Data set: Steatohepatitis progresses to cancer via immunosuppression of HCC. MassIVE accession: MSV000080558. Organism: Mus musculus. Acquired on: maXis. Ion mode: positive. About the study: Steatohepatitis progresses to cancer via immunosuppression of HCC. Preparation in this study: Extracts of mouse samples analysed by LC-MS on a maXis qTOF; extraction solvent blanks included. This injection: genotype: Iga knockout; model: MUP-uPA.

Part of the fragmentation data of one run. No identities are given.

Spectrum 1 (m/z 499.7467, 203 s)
86.094/131
88.037/33
129.100/40
130.084/40
136.074/188
141.100/41
147.111/92
156.101/53
183.112/36
189.084/42
201.122/1000
202.126/121
215.137/37
217.081/73
229.117/516
229.154/168
230.118/49
251.101/32
278.153/108
330.165/70
380.146/86
385.689/39
391.236/36
442.237/41
490.742/337
491.243/154
491.746/50
499.748/390

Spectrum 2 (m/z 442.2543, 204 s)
84.075/44
86.093/353
110.068/80
116.069/574
120.078/171
130.084/48
132.101/38
136.075/52
147.109/44
159.087/61
173.130/42
182.116/84
183.113/39
183.150/143
200.127/554
201.132/105
207.109/35
210.164/39
211.140/198
212.150/54
215.137/609
216.144/46
228.123/796
229.127/68
229.151/101
244.163/38
324.230/76
326.209/62
327.189/1000
328.195/144
352.244/41
439.289/68
440.256/94
440.298/131
440.746/51
442.253/252

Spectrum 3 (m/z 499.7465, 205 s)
84.077/50
86.094/218
110.068/43
120.078/121
129.100/99
130.062/49
130.085/52
136.074/429
141.101/86
143.118/44
147.111/185
156.099/64
159.087/57
171.074/44
173.129/47
183.113/51
189.084/55
201.122/1000
202.125/102
215.138/66
217.080/148
229.117/412
229.154/268
230.122/56
251.102/52
278.154/99
279.094/64
318.184/44
328.224/53
330.165/45
380.145/149
490.741/337
491.246/104
491.739/62
496.776/42
499.748/267

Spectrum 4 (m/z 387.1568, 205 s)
86.092/115
120.078/105
129.099/60
130.064/110
134.096/47
136.072/38
138.085/72
139.109/54
166.091/60
171.107/42
173.129/87
180.102/1000
181.106/59
187.146/72
197.163/42
201.122/45
211.114/40
217.136/38
226.160/45
228.146/38
229.123/51
233.160/40
241.156/45
242.151/40
243.137/49
273.127/59
281.175/50
284.157/46
305.184/159
307.878/54
333.207/76
367.201/57
370.237/76
378.139/39
385.183/67
385.241/45

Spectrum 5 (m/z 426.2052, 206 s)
86.093/45
120.079/69
180.101/1000
181.104/120
305.185/385
306.191/88
424.186/62

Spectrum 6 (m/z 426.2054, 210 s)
81.066/91
84.079/99
86.093/521
95.083/89
120.078/210
121.081/80
129.101/98
130.085/81
132.083/71
136.072/78
155.078/86
157.131/72
175.111/84
179.104/111
180.101/1000
181.105/99
215.143/109
217.132/68
221.136/65
238.119/67
241.155/93
245.185/115
252.190/89
271.168/65
272.167/89
298.208/152
305.186/556
306.185/142
353.249/226
371.260/311
372.258/76
389.268/344
390.274/116
409.188/65
424.184/131
424.255/98

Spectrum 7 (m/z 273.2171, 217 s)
86.094/719
95.124/43
97.097/34
123.114/31
139.048/31
146.088/43
147.078/39
148.072/36
154.062/36
160.103/36
160.132/996
161.135/40
171.116/48
184.152/31
199.177/48
210.143/31
211.135/31
215.140/49
227.176/83
229.997/36
231.117/39
232.127/41
241.137/50
246.116/35
251.106/63
255.137/35
256.003/36
259.113/41
273.218/1000

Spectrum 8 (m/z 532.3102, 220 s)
86.093/344
104.050/93
120.078/496
121.081/117
129.100/166
130.062/73
136.076/167
159.090/239
171.108/138
175.116/122
199.180/127
201.124/81
202.082/155
215.140/1000
216.140/214
217.132/223
229.114/82
229.157/130
233.099/74
245.127/174
268.161/90
274.117/79
301.154/75
360.192/110
362.203/123
415.233/114
435.259/231
435.758/152
478.266/86
494.262/81
522.305/115
528.291/116
529.303/183
529.602/104
530.301/385
532.312/344

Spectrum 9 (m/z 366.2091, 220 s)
85.045/113
86.093/816
101.072/145
120.077/388
129.063/249
129.098/145
136.076/142
143.119/167
160.132/127
187.047/116
215.138/1000
231.116/178
242.148/354
243.151/108
245.127/159
254.198/122
262.154/142
264.166/150
283.207/133
294.170/133
307.674/110
329.208/150
330.173/164
336.186/142
342.221/127
343.707/139
347.224/113
348.231/224
349.214/130
357.694/173
358.197/147
361.890/130
362.207/156
364.176/127
364.210/133
366.214/417

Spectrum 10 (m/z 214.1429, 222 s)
81.067/146
86.095/49
91.049/33
99.077/76
111.028/32
116.069/620
117.070/67
120.971/47
129.045/55
129.102/28
131.029/39
132.898/31
143.988/67
155.991/31
168.134/163
169.142/35
174.976/40
179.038/40
191.967/55
195.131/60
204.789/28
214.141/1000

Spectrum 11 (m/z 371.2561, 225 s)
79.050/74
81.067/85
86.095/118
110.071/68
119.082/85
137.091/88
143.078/78
147.113/68
159.116/119
169.099/71
169.135/72
171.118/68
181.122/62
183.116/82
196.121/76
197.138/62
211.147/106
213.160/88
215.137/562
216.143/147
239.155/67
252.183/109
261.160/61
263.001/62
263.141/62
270.199/78
271.205/86
324.227/71
335.236/123
353.247/431
354.252/174
355.174/67
355.191/64
356.223/61
369.221/120
371.258/1000

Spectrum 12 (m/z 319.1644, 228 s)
108.078/47
120.079/61
124.075/70
126.089/61
131.114/42
134.059/129
134.095/61
135.064/46
136.077/68
137.076/58
148.073/597
149.079/77
150.089/77
166.086/1000
167.088/144
168.102/107
176.071/161
176.143/42
177.079/43
178.081/63
194.080/797
195.074/61
196.099/97
211.140/46
259.141/167
273.160/224
274.164/59
275.174/73
280.761/65
291.163/74
293.184/118
300.137/53
301.153/594
302.158/108
303.165/223
319.166/645

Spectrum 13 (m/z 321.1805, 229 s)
83.083/59
108.077/231
109.083/50
126.091/391
127.090/49
129.100/29
132.080/39
136.073/496
148.072/184
149.080/39
150.090/597
151.093/76
166.084/78
168.101/808
169.105/71
176.070/34
177.078/39
178.086/544
179.090/65
194.081/102
195.083/38
196.097/438
197.099/46
233.168/78
261.160/33
273.159/42
275.174/249
293.185/395
294.192/80
301.155/42
302.156/59
303.111/54
303.169/756
304.168/92
319.163/81
321.183/1000

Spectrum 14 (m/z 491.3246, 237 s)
86.094/1000
88.037/238
110.067/220
120.079/938
130.065/126
136.070/218
141.095/168
146.058/121
159.089/396
173.133/163
183.150/136
187.107/134
199.180/223
207.113/124
215.138/156
217.133/423
231.175/460
233.164/443
245.126/203
245.185/394
247.138/136
261.160/267
272.173/156
279.162/205
286.152/116
287.127/119
321.122/116
345.141/168
360.228/176
374.252/349
391.235/161
488.274/149
488.815/121
489.269/257
489.307/448
491.325/879

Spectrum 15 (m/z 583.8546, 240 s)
84.077/174
86.094/1000
110.070/293
120.079/665
129.100/210
136.075/271
162.089/174
173.130/252
175.119/203
183.144/252
200.145/210
215.140/268
217.127/184
229.110/371
230.159/226
270.169/216
271.172/232
299.147/174
312.224/339
342.181/187
343.169/329
357.145/197
368.233/342
420.210/190
428.245/494
447.264/184
505.681/171
515.295/232
553.305/177
578.310/174
580.817/229
581.312/377
581.367/287
581.834/174
582.322/361
583.861/707

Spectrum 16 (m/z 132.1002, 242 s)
86.017/51
86.093/1000
87.102/102
109.017/82
113.959/71
120.012/93
122.018/71
132.101/469

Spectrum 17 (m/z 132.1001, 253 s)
86.093/998
113.962/44
132.100/1000

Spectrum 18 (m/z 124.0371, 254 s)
122.956/34
123.055/166
124.037/1000
124.083/114

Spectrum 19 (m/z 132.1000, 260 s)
86.093/1000
92.863/53
106.022/93
113.960/117
118.981/56
132.099/992

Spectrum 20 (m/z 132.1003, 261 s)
86.093/1000
113.959/101
132.101/993

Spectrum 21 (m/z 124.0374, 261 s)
99.950/43
115.126/79
124.038/1000

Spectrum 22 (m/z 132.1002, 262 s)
83.084/40
86.093/1000
87.098/82
88.013/48
88.036/60
113.963/150
132.101/597

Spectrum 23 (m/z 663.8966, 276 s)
86.093/823
110.068/372
116.069/537
120.078/683
136.074/811
141.092/256
147.111/311
159.092/281
172.073/250
173.127/439
185.126/244
201.121/518
204.147/293
211.124/244
215.139/402
235.107/256
235.140/238
242.150/360
244.174/378
245.118/329
246.128/268
247.075/311
247.133/250
270.185/281
318.202/329
358.220/250
364.197/287
376.699/244
449.237/457
581.864/268
644.382/256
657.863/268
660.837/342
661.317/244
662.386/360
663.902/1000

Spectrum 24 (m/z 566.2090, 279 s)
86.092/97
120.078/72
129.095/40
136.075/53
171.113/73
185.131/54
199.138/40
199.178/48
209.127/42
231.096/55
340.265/42
355.278/40
357.170/43
371.255/82
389.197/42
407.181/58
409.203/85
411.216/58
427.214/392
428.211/88
445.225/576
446.229/149
447.252/62
463.235/123
518.220/48
525.184/268
526.181/78
543.194/1000
544.201/329
545.195/133
550.271/47
563.229/41
563.309/40
563.366/61
564.365/42
564.405/40

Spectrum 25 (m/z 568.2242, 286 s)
86.092/46
150.057/34
321.135/32
355.261/34
393.209/193
394.216/60
408.241/30
411.220/653
412.224/112
429.231/416
430.233/89
447.241/256
448.246/85
465.251/79
491.172/68
495.324/32
496.318/35
509.184/76
510.186/54
527.199/598
528.196/186
529.194/63
530.359/41
545.208/1000
546.212/295
547.212/88
566.374/132

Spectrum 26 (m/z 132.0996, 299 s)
86.094/762
113.958/91
132.100/1000

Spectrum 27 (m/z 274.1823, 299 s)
81.065/215
86.010/83
95.083/87
105.067/112
109.063/106
120.092/128
127.070/87
128.044/80
129.067/83
135.000/119
145.030/263
147.115/80
152.058/119
155.101/119
169.103/362
184.099/106
189.144/96
199.084/99
202.103/106
204.087/83
214.115/119
223.126/173
229.145/359
231.115/125
239.118/83
241.128/247
242.126/167
250.133/401
253.129/157
254.197/99
255.170/83
255.206/83
257.158/1000
257.189/192
259.140/208
262.143/253

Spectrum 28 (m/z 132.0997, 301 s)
84.013/80
86.094/960
87.099/45
88.104/42
113.961/120
132.101/1000

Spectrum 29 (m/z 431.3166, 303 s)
109.099/136
119.082/189
121.097/167
145.099/197
147.114/227
149.094/125
157.097/295
159.114/743
173.130/284
177.128/125
185.096/133
187.143/273
200.158/140
206.110/129
213.156/155
214.175/151
235.123/144
241.160/186
245.153/197
254.212/205
305.183/220
337.247/148
350.714/125
352.214/151
355.148/144
355.268/1000
356.266/356
373.276/629
374.278/572
381.317/227
395.292/239
396.225/155
411.254/133
413.301/970
414.296/163
429.254/504

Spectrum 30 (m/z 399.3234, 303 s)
105.066/114
127.112/134
135.113/118
167.105/114
185.130/106
193.155/106
199.146/169
201.166/197
206.159/118
207.133/181
213.158/118
227.179/161
231.166/114
245.166/118
245.196/138
257.232/134
259.168/106
272.127/209
273.226/150
283.175/118
298.682/138
306.149/240
308.137/118
314.151/138
325.220/110
350.243/122
355.269/142
363.310/213
376.654/154
381.263/110
381.321/571
382.315/220
383.204/146
388.768/114
397.255/244
399.328/1000

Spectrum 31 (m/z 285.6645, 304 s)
81.066/87
110.074/94
121.097/80
129.832/73
144.065/74
145.102/117
159.120/110
161.126/80
180.063/85
184.095/108
184.123/124
190.096/105
191.109/174
193.041/73
196.091/78
197.107/213
200.109/89
206.113/534
215.121/420
224.126/1000
225.122/103
233.086/78
233.130/644
236.132/90
237.079/78
240.227/74
242.137/546
245.139/179
251.092/133
251.140/608
253.143/83
260.146/562
263.148/310
272.155/319
274.155/270
283.158/113

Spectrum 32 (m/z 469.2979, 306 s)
159.115/99
185.129/117
187.107/100
213.163/121
337.251/110
355.262/833
356.266/210
373.272/136
374.271/104
392.251/181
401.252/234
401.772/90
410.257/478
410.760/389
411.221/342
412.282/132
413.291/91
419.265/802
419.765/410
420.272/86
428.265/262
428.769/234
429.231/628
430.234/189
431.276/206
437.276/242
437.773/175
446.276/300
446.782/181
447.242/1000
448.247/129
448.783/227
457.789/556
458.290/313
465.251/901
466.257/224

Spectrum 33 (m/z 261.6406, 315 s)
86.095/97
111.079/107
114.042/139
121.098/100
131.971/107
132.012/84
149.099/107
151.056/107
152.059/87
155.121/120
156.064/100
160.080/84
164.087/97
169.071/100
173.105/120
182.080/155
186.126/87
188.075/84
189.045/117
191.078/97
191.101/246
197.087/97
200.080/149
201.121/100
205.106/188
219.107/129
221.144/117
223.117/1000
232.118/654
237.167/87
241.124/647
243.121/152
250.129/880
250.948/87
253.156/107
255.096/136

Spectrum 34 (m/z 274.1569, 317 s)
85.060/295
92.056/225
93.068/225
98.974/209
113.962/233
133.096/326
144.044/225
157.104/233
160.053/202
161.132/202
170.105/248
175.148/240
185.133/217
189.122/256
193.130/202
201.164/202
209.127/271
214.113/442
215.121/1000
216.126/419
223.110/434
224.127/527
226.113/457
233.131/473
236.090/202
239.079/217
241.128/496
242.076/209
242.137/202
253.018/465
263.146/372
263.228/217
270.188/225
272.155/597
274.155/388

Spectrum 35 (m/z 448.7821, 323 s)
109.099/218
129.051/214
146.098/185
147.117/198
159.112/222
173.130/230
179.002/214
187.145/239
213.164/214
225.159/189
290.223/210
355.262/782
356.266/560
393.202/243
393.272/202
401.259/263
410.262/642
411.222/543
411.290/288
414.303/354
417.221/193
419.258/375
419.766/235
427.266/206
428.276/268
428.769/255
429.230/494
429.297/321
430.238/358
437.274/1000
437.773/498
442.257/288
446.282/362
447.190/214
447.238/807
447.276/580

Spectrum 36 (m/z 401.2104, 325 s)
76.037/39
145.059/200
155.140/71
162.023/37
179.046/130
222.184/442
223.169/101
223.189/59
239.146/82
240.195/48
262.180/89
280.174/369
281.174/63
298.183/61
308.168/1000
309.173/127
310.164/38
365.188/51
366.173/35
366.197/37
383.202/529
384.202/186
385.198/32
401.211/900

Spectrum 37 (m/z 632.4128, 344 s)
147.115/39
213.163/89
227.179/32
245.153/53
255.212/47
261.188/41
319.239/47
337.249/37
355.262/1000
356.265/250
357.271/38
373.274/247
374.278/78
391.282/32
393.209/137
411.221/205
419.266/34
429.231/178
430.229/40
447.240/426
448.245/107
465.253/749
466.256/158
467.255/36
483.261/114
484.270/31
614.890/44
623.416/99
623.911/134
624.410/49
632.411/524

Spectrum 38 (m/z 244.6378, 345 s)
81.070/37
107.084/31
131.085/40
150.059/42
152.064/44
154.065/32
161.078/32
166.885/34
169.066/40
170.078/40
172.127/32
177.087/41
189.044/33
197.100/76
199.146/30
206.112/43
215.120/56
221.066/36
224.125/402
227.176/40
232.122/30
233.096/35
233.130/673
242.135/1000
242.279/34
242.759/36
243.136/67

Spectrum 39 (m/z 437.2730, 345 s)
81.067/385
108.089/244
145.104/208
170.105/208
177.017/127
215.179/127
221.151/127
256.215/253
264.113/145
267.013/149
273.206/136
293.166/136
346.725/149
355.166/199
355.263/1000
356.267/679
373.271/317
381.295/131
385.863/145
389.124/154
389.681/145
391.236/154
397.229/140
400.234/529
406.317/145
409.182/317
418.755/154
419.252/177
420.266/177
421.252/217
422.298/140
427.192/303
434.341/163
435.194/181
435.237/140
435.278/461

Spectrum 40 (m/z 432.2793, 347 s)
109.063/92
130.048/138
135.117/107
145.111/102
147.115/107
148.944/102
159.117/283
161.130/199
181.125/89
195.141/99
211.142/89
235.170/102
243.208/122
259.143/99
261.106/112
289.174/112
317.224/102
341.218/153
355.263/105
371.282/92
373.271/270
377.297/105
395.292/125
395.348/145
396.311/122
397.321/94
401.296/99
412.288/115
413.305/653
414.261/99
414.309/219
415.316/367
416.322/209
417.326/112
428.687/125
432.281/1000
